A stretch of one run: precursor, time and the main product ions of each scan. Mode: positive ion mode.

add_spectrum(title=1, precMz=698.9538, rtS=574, mz_values=[115.1096,117.0872,173.1499,233.1845,243.1792,291.2105,337.0985,371.2357,417.2231,429.2788,442.3271,687.4990,695.0270,695.5181,695.8546,696.0057,696.5080,697.0092], intensity_values=[75,45,59,52,73,47,59,70,45,47,47,63,59,99,56,1000,940,386])

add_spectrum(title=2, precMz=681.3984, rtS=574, mz_values=[115.1112,173.1506,175.1315,177.0856,233.1733,289.2394,337.1025,338.1054,339.1046,340.1126,365.1347,366.1381,367.1380,429.2848,438.3471,664.4437], intensity_values=[22,38,26,30,28,25,494,94,43,23,1000,214,57,22,21,23])

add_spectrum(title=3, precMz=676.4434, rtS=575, mz_values=[105.0322,177.0909,185.1312,233.1717,243.1745,283.2655,309.2846,337.1020,337.3085,338.1055,365.1344,366.1376,366.1855,465.3565,537.4097,538.4092,664.4500,674.5112], intensity_values=[46,85,29,28,28,43,28,564,99,36,1000,176,29,37,41,39,54,31])

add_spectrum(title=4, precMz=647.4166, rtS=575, mz_values=[101.0620,109.0653,129.0512,143.0844,181.0519,335.1826,337.1021,338.1047,342.1967,359.2559,365.1428,366.1297,369.7777,481.9033,487.3611,628.4668,643.5184,644.4510], intensity_values=[70,51,60,46,63,49,1000,51,53,58,58,53,51,56,60,51,63,49])

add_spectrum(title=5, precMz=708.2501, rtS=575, mz_values=[111.0781,201.9720,227.2030,328.7601,337.0945,343.2935,365.1331,366.1394,367.1396,430.2842,547.5264,705.4938], intensity_values=[22,21,22,22,28,26,1000,273,100,21,22,32])

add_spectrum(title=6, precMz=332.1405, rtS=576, mz_values=[105.0324,106.0360,107.9634,128.0548,141.1125,149.0581,150.0595,209.1119,259.1633], intensity_values=[193,47,43,57,37,1000,121,41,37])

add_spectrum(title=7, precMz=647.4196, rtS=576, mz_values=[95.0811,107.9655,173.1503,209.0838,211.1610,213.0721,243.1838,256.2397,261.1258,268.1928,311.2842,337.1021,337.6530,338.0980,365.1278,382.2840,633.4507,644.4971], intensity_values=[59,73,59,73,65,141,59,65,68,62,62,1000,65,206,110,62,62,138])

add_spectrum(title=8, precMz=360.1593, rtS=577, mz_values=[105.0318,107.9669,163.0735,164.0777,165.0791,191.9945], intensity_values=[404,26,1000,115,20,20])

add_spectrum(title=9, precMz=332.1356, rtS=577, mz_values=[105.0322,107.9656,149.0576,150.0614,151.0743,167.1495,197.9743,209.1092,247.8779,264.1224,289.1348,311.1793], intensity_values=[285,44,1000,139,46,75,54,49,39,54,49,46])

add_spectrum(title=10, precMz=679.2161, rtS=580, mz_values=[337.1026,338.1048,339.1027,365.1333,366.1367,367.1364,676.4706], intensity_values=[359,72,28,1000,297,37,28])

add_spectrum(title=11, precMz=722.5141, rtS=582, mz_values=[107.9614,121.0966,243.1777,250.1424,272.1963,283.2615,337.1023,365.1293,381.1066,382.0898,425.3128,441.2576,476.0771,518.5377,705.0731,720.5069,720.5613,720.6241], intensity_values=[289,303,303,329,316,579,1000,776,802,316,303,303,408,303,382,473,382,592])

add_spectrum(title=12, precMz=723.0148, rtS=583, mz_values=[177.0915,231.1942,250.1375,283.2614,337.1016,365.1372,379.1613,382.1074,582.3929,583.8620,599.2770,711.0511,720.5573,720.6396,720.8715,720.9249,720.9943,721.3151], intensity_values=[97,165,119,483,212,259,178,140,97,97,191,119,106,208,123,106,106,1000])

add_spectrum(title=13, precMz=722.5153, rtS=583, mz_values=[115.1094,117.0919,173.1520,231.2153,250.1374,283.2585,299.2348,311.2179,337.1001,359.2634,381.1054,382.1071,714.0372,719.5289,719.5859,719.6357,719.8467,720.6401], intensity_values=[290,462,731,301,280,1000,290,323,398,269,849,376,387,355,280,344,333,731])

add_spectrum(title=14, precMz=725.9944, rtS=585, mz_values=[115.1108,117.0894,173.1504,233.1785,327.7591,337.1050,365.1371,381.1057,685.4319,714.0295,715.5363,722.3236,722.5559,722.8647,723.0523,723.3229,723.5513,724.0515], intensity_values=[196,183,411,138,121,330,442,201,121,121,165,134,634,192,1000,134,1000,464])

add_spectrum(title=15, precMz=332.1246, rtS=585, mz_values=[79.8915,105.0324,106.0355,107.9636,119.0836,149.0585,150.0605], intensity_values=[38,219,34,38,54,1000,179])

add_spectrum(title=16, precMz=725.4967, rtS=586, mz_values=[115.1086,117.0887,173.1510,216.9234,231.1904,233.1685,337.1035,381.1035,383.0998,714.0364,714.5406,721.3322,721.4952,722.3278,722.5492,723.0525,723.2027,723.5530], intensity_values=[106,71,146,56,58,56,109,151,61,79,59,61,53,111,857,1000,61,504])

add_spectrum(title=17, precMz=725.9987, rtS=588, mz_values=[115.1103,117.0890,173.1542,174.1532,231.1914,298.7368,337.1001,381.1081,386.0529,429.2784,659.4736,714.5481,715.0392,716.5034,722.5524,723.0554,723.5567,724.0563], intensity_values=[117,172,215,156,113,106,176,184,102,98,137,254,141,254,840,844,1000,129])

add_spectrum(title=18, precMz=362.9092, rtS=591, mz_values=[105.0328,106.0345,107.9677,158.9636,163.0740,164.0773,199.1426,221.1132,226.9509,321.1003,327.2266,327.2517,343.1501,344.1599,347.2727,360.3499], intensity_values=[387,90,90,117,1000,342,90,109,474,79,79,83,135,98,83,90])

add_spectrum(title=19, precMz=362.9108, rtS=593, mz_values=[105.0307,106.0368,123.1488,163.0734,164.0775,165.0800,226.9511,277.9105,300.8694,323.8867,326.7662,327.2300,343.1532,344.1747,347.2726,361.1579], intensity_values=[581,77,101,1000,319,101,387,97,85,81,97,81,117,97,89,77])

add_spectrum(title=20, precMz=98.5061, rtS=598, mz_values=[89.0049,90.0048,91.0080], intensity_values=[348,1000,318])

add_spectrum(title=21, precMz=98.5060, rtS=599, mz_values=[87.5070,89.4707,89.5049,96.5133,98.5099], intensity_values=[53,53,276,61,1000])

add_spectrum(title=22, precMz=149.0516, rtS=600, mz_values=[89.9345,105.0318,108.9366,110.0079,111.9712,112.9516,112.9677,113.9608,115.9605,117.9644,123.0781,128.0162,128.9495,128.9699,129.9472,130.0073,130.9637,141.9427], intensity_values=[149,1000,182,215,182,562,157,174,157,174,182,165,504,355,364,273,686,182])

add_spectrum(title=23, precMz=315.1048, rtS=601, mz_values=[105.0305,149.0584,150.0616,172.9803,177.0894,178.0914,210.9878,226.8406,248.8987,259.9032,266.9094,270.8568,274.8629,278.0794,282.8607,291.9032,293.0797,295.1869], intensity_values=[355,1000,141,59,99,51,59,53,59,59,61,53,56,59,56,51,67,59])

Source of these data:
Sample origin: Homo sapiens
Acquired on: maXis
Material: skin swab
Study: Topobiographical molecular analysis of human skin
